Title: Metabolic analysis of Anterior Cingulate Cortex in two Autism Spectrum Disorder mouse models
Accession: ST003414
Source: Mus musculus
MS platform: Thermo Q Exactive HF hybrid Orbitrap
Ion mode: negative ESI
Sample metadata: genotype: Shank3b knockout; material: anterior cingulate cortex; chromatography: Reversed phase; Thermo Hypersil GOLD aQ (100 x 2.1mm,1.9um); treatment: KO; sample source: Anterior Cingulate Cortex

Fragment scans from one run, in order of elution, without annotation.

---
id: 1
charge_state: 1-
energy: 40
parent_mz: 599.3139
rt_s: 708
masses: [115.1530, 295.0378, 306.0776, 427.9367, 437.9027, 466.0969]
heights: [746, 644, 1000, 666, 673, 829]

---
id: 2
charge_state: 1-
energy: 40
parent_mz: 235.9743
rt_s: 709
masses: [59.0141, 191.9846, 208.9512, 235.9742]
heights: [1000, 79, 26, 51]

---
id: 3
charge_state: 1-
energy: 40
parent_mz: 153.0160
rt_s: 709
masses: [82.6682, 92.5583, 122.6025, 133.0098, 153.0161]
heights: [53, 50, 45, 1000, 161]

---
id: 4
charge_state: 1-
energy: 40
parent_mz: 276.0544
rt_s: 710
masses: [130.0177, 131.0137, 133.9531, 142.9250, 144.0327, 145.0298, 232.0470, 233.0443, 243.8511, 258.0429, 276.0546]
heights: [1000, 978, 115, 177, 342, 331, 409, 174, 155, 122, 455]

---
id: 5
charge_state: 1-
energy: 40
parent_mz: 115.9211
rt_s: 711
masses: [99.9261, 100.9263, 115.9210]
heights: [406, 13, 1000]

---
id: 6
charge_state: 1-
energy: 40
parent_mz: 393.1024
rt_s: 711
masses: [99.9262, 115.9207, 116.9287, 163.0062, 171.9466, 197.1228, 223.9475, 267.2395, 289.1270, 393.1004]
heights: [1000, 172, 276, 73, 191, 96, 74, 79, 73, 473]

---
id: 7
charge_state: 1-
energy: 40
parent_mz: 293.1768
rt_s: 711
masses: [71.0141, 164.0845, 177.0925, 192.1162, 205.1241, 220.1474, 221.1552, 222.1591, 236.1059, 237.1094, 293.1769]
heights: [73, 22, 48, 69, 71, 472, 1000, 32, 733, 25, 99]

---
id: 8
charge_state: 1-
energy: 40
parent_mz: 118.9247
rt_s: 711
masses: [80.9618, 99.9258, 101.1302, 101.9244, 102.9304, 109.9218, 116.1298, 118.9247]
heights: [5, 15, 7, 49, 6, 6, 6, 1000]

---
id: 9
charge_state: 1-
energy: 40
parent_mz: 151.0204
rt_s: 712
masses: [102.8611, 118.9008, 131.0143, 132.0134, 136.0171]
heights: [56, 72, 1000, 225, 208]

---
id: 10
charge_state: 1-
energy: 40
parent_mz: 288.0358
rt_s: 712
masses: [52.9535, 142.9254, 229.3236, 261.5233, 269.5250, 288.0344]
heights: [163, 303, 162, 204, 156, 1000]

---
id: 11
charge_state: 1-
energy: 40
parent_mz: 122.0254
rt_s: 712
masses: [53.9559, 66.0353, 94.0301, 101.1308, 122.0252]
heights: [128, 372, 1000, 152, 803]

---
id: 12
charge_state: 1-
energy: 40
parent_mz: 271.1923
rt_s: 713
masses: [167.9301, 169.9099, 209.1919, 211.9183, 229.9306, 253.1830, 271.1898]
heights: [398, 348, 732, 198, 265, 410, 1000]

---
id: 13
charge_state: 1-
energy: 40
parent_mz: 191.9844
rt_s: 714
masses: [55.9367, 59.0140, 101.1356, 107.9266, 132.0110]
heights: [42, 1000, 51, 47, 51]

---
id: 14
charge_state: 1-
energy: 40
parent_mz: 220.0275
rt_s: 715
masses: [87.0069, 88.0065, 89.0026, 117.9291, 118.9245, 119.9244, 126.9435, 142.9243, 143.9255, 202.8526, 220.0273]
heights: [30, 52, 67, 26, 30, 18, 18, 24, 91, 45, 1000]

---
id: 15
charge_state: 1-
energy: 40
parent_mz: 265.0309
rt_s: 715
masses: [80.9656, 131.0146, 133.0095, 142.9255, 221.0253, 247.0214, 265.0312]
heights: [70, 232, 1000, 193, 240, 101, 304]

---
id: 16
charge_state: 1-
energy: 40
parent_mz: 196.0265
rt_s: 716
masses: [69.0276, 132.0134, 133.0100, 158.1107, 176.0189]
heights: [383, 1000, 992, 359, 625]

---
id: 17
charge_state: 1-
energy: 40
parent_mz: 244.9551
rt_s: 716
masses: [142.9254, 143.9255, 244.9554]
heights: [1000, 72, 507]

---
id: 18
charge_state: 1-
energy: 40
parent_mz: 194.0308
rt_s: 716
masses: [59.0141, 61.9640, 130.0180, 155.8776, 176.8961]
heights: [1000, 480, 669, 574, 808]

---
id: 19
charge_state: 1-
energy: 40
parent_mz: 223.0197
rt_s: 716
masses: [70.9007, 74.0759, 120.1413, 223.0196]
heights: [169, 161, 164, 1000]

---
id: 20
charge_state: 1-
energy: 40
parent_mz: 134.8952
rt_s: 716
masses: [99.9261, 134.8951]
heights: [55, 1000]

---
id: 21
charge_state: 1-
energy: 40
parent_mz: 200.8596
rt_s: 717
masses: [59.0141, 99.9262, 100.9262, 200.8598]
heights: [37, 1000, 39, 636]

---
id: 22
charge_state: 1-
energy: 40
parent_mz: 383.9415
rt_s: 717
masses: [59.0140, 84.9768, 109.8632, 155.0335, 302.3041]
heights: [1000, 156, 188, 175, 249]

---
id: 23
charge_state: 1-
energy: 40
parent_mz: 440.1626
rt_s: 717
masses: [114.9676, 140.0961, 212.0090, 248.1000, 256.1726, 302.2819]
heights: [496, 464, 536, 666, 524, 1000]

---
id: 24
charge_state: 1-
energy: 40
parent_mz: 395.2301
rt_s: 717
masses: [53.9811, 59.0142, 197.8335, 302.2920]
heights: [447, 688, 458, 1000]

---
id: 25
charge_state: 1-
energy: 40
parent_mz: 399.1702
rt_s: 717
masses: [105.9520, 108.0712, 154.9478, 199.8501, 275.8679, 282.1212, 300.0009, 310.0785, 399.1719]
heights: [81, 79, 1000, 102, 115, 93, 94, 82, 123]

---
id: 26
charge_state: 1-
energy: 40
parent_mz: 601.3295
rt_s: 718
masses: [104.0089, 215.1391, 306.0763, 308.8291, 351.8309, 508.7614]
heights: [666, 835, 1000, 877, 783, 817]

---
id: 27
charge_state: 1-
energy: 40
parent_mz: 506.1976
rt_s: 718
masses: [64.8822, 118.8865, 172.9761, 280.1508, 305.0948, 468.7295]
heights: [846, 782, 833, 859, 1000, 867]

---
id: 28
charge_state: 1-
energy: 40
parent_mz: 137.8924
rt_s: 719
masses: [64.6370, 84.9468, 88.4988, 97.4420, 97.5452, 137.8920]
heights: [107, 118, 111, 127, 124, 1000]

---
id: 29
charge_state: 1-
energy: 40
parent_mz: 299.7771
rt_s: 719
masses: [51.5845, 53.2344, 57.8038, 64.4549, 66.6115, 69.8560, 177.8746, 199.8520, 299.7779]
heights: [105, 115, 98, 106, 121, 133, 105, 1000, 419]

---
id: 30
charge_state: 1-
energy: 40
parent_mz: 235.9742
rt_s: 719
masses: [59.0140, 191.9847, 208.9511, 235.9739]
heights: [1000, 75, 27, 47]

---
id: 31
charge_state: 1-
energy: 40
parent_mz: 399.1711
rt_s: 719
masses: [90.1272, 122.0231, 154.9482, 242.1293, 326.1186, 399.1736]
heights: [89, 118, 1000, 91, 116, 118]

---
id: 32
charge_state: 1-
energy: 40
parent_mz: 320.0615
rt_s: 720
masses: [73.9994, 93.0536, 115.4436, 121.4072, 208.5542, 302.0486]
heights: [794, 885, 1000, 791, 929, 941]

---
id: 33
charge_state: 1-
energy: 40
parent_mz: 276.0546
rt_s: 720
masses: [130.0176, 131.0140, 142.9255, 143.9256, 144.0330, 145.0297, 232.0473, 233.0450, 243.8508, 244.0271, 249.7319, 261.8595, 264.1897, 276.0554]
heights: [939, 1000, 215, 111, 323, 490, 352, 106, 118, 158, 121, 120, 103, 420]

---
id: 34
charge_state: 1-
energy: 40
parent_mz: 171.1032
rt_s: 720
masses: [58.9119, 171.1032]
heights: [66, 1000]

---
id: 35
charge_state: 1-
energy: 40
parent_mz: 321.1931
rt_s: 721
masses: [50.9856, 76.8966, 76.9703, 94.9809, 134.9939, 142.9252, 150.9895, 152.9685, 166.1856, 175.0198, 217.8487, 287.1514, 302.2942, 303.1822, 305.1601, 321.1926]
heights: [40, 43, 432, 94, 60, 86, 73, 51, 52, 69, 51, 97, 103, 450, 53, 1000]

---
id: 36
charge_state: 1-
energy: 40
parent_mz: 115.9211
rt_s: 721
masses: [99.9261, 100.9264, 115.9210]
heights: [402, 13, 1000]

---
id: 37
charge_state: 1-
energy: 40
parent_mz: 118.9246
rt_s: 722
masses: [99.9261, 101.9244, 118.9247]
heights: [28, 39, 1000]

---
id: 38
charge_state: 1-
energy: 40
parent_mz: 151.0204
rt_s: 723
masses: [108.0221, 131.0145, 132.0134, 136.0171, 151.0222]
heights: [81, 1000, 285, 156, 73]

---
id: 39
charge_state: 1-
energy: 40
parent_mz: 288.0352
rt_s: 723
masses: [57.3610, 61.8120, 71.5370, 138.2384, 142.9253, 198.9623, 288.0349]
heights: [114, 150, 132, 126, 187, 125, 1000]

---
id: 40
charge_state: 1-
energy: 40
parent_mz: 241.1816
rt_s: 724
masses: [59.0141, 71.9162, 123.8892, 140.9322, 141.9288, 142.9241, 241.1817]
heights: [228, 64, 57, 134, 312, 104, 1000]

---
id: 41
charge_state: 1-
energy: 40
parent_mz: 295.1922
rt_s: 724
masses: [68.2166, 72.1221, 80.8212, 208.8141, 233.4295]
heights: [669, 792, 623, 1000, 780]

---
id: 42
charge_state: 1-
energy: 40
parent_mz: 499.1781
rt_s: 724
masses: [55.9744, 252.9078, 297.7315, 302.2798, 302.3112, 370.8082, 499.1783]
heights: [137, 205, 172, 212, 204, 174, 1000]

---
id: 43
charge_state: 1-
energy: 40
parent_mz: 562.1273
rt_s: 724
masses: [56.7027, 67.8744, 75.3370, 80.4233, 112.3844, 134.2483, 148.5634, 302.8524, 502.1045]
heights: [322, 315, 328, 334, 325, 363, 343, 354, 1000]

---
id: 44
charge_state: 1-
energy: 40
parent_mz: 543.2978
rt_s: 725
masses: [63.8872, 64.9846, 77.9284, 101.1374, 130.0176, 131.0145, 157.1238, 178.7955, 302.3005, 307.0017]
heights: [85, 105, 96, 144, 189, 490, 1000, 96, 293, 103]

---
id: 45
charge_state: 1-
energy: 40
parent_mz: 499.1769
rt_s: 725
masses: [108.9475, 208.0126, 302.2758, 302.3112, 499.1785]
heights: [126, 124, 318, 200, 1000]

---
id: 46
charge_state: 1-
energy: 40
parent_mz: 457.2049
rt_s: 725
masses: [57.0831, 97.0302, 119.0505, 145.0331, 183.9456, 187.7724, 457.2026]
heights: [311, 462, 1000, 314, 332, 331, 356]

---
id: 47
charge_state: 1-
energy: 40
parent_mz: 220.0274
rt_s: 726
masses: [87.0067, 88.0061, 89.0025, 117.9290, 142.9254, 143.9252, 176.0206, 202.0177, 202.8508, 220.0274]
heights: [23, 47, 100, 42, 20, 74, 31, 29, 28, 1000]

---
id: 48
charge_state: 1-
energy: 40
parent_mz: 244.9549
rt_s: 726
masses: [142.9254, 143.9254, 244.9555]
heights: [1000, 87, 523]

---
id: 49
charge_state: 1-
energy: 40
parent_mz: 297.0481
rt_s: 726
masses: [71.9877, 85.9326, 149.0104, 264.9850, 297.0482]
heights: [116, 122, 652, 248, 1000]

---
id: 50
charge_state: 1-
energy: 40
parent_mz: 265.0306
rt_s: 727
masses: [55.0686, 65.0320, 74.0077, 85.0300, 95.9572, 105.0862, 131.0145, 133.0096, 142.9257, 156.8329, 193.2167, 220.9048, 221.0236, 265.0306]
heights: [62, 67, 66, 72, 62, 62, 250, 1000, 173, 57, 66, 68, 299, 338]

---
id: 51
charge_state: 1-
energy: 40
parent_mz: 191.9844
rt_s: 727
masses: [58.0281, 59.0141, 107.9265, 126.0978]
heights: [35, 1000, 54, 47]
